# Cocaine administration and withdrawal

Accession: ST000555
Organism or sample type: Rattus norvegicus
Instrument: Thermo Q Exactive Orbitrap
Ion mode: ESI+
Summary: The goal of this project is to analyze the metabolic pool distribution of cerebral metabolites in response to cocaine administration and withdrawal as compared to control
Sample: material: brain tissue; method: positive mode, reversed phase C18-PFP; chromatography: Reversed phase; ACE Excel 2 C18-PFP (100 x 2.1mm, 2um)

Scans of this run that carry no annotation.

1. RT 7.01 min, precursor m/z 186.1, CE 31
mz_array = { 77.1, 95.1, 104.1, 110.1, 111.2, 120.1, 123.2, 138.2, 139.1, 140.1, 143.0, 149.2, 151.2, 157.1, 158.1, 167.1, 168.2, 169.0, 170.1 };
intensity_array = { 73, 80, 104, 352, 48, 109, 217, 48, 110, 86, 189, 60, 146, 144, 57, 664, 462, 937, 999 };

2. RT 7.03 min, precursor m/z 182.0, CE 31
mz_array = { 133.2, 134.1, 135.1, 136.1, 154.1, 163.2, 164.0 };
intensity_array = { 494, 999, 449, 51, 76, 165, 363 };

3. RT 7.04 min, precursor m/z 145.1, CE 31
mz_array = { 85.1, 98.3, 99.2, 102.0, 127.0 };
intensity_array = { 157, 50, 270, 78, 999 };

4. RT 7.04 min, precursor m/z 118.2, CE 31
mz_array = { 72.1, 75.1, 100.1, 101.1 };
intensity_array = { 999, 77, 113, 51 };

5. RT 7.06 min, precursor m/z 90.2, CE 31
mz_array = { 61.1, 62.1, 72.1, 73.1 };
intensity_array = { 107, 366, 999, 59 };

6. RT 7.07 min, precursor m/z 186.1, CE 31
mz_array = { 77.2, 95.0, 104.2, 110.1, 111.1, 120.1, 123.1, 125.1, 138.1, 139.2, 140.1, 142.4, 143.1, 149.1, 151.1, 153.1, 157.1, 158.1, 167.1, 168.5, 169.2, 170.1 };
intensity_array = { 65, 118, 100, 407, 60, 152, 214, 50, 51, 166, 92, 60, 152, 59, 156, 64, 162, 65, 752, 746, 865, 999 };

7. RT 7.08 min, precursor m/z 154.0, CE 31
mz_array = { 93.2, 95.2, 107.1, 109.1, 111.1, 121.0, 122.2, 125.1, 135.1, 136.0 };
intensity_array = { 74, 114, 172, 168, 45, 999, 73, 100, 446, 988 };

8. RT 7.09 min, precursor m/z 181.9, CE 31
mz_array = { 133.1, 134.2, 135.1, 136.1, 154.1, 162.0, 163.3, 164.0 };
intensity_array = { 474, 999, 401, 53, 80, 42, 208, 395 };

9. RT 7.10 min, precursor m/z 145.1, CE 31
mz_array = { 85.1, 99.1, 102.0, 127.0 };
intensity_array = { 155, 286, 87, 999 };

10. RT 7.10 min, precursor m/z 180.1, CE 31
mz_array = { 105.1, 123.2, 132.2, 133.1, 134.1, 135.1, 137.2, 147.0, 148.0, 150.3, 151.1, 152.1, 161.1, 162.0, 163.1 };
intensity_array = { 46, 48, 117, 868, 831, 232, 48, 80, 55, 62, 548, 358, 297, 718, 999 };

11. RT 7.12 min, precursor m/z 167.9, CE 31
mz_array = { 95.1, 107.2, 109.2, 121.1, 122.2, 123.1, 124.1, 125.2, 126.1, 136.2, 139.1, 140.1, 149.2, 150.1, 151.1 };
intensity_array = { 43, 132, 75, 386, 207, 169, 45, 141, 65, 50, 262, 240, 552, 999, 262 };

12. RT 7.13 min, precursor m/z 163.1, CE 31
mz_array = { 89.2, 101.1, 107.1, 117.1, 118.1, 119.0, 121.1, 132.0, 134.0, 135.1, 136.0, 144.1, 145.0, 146.0 };
intensity_array = { 267, 76, 999, 185, 41, 171, 42, 81, 67, 72, 52, 70, 279, 474 };
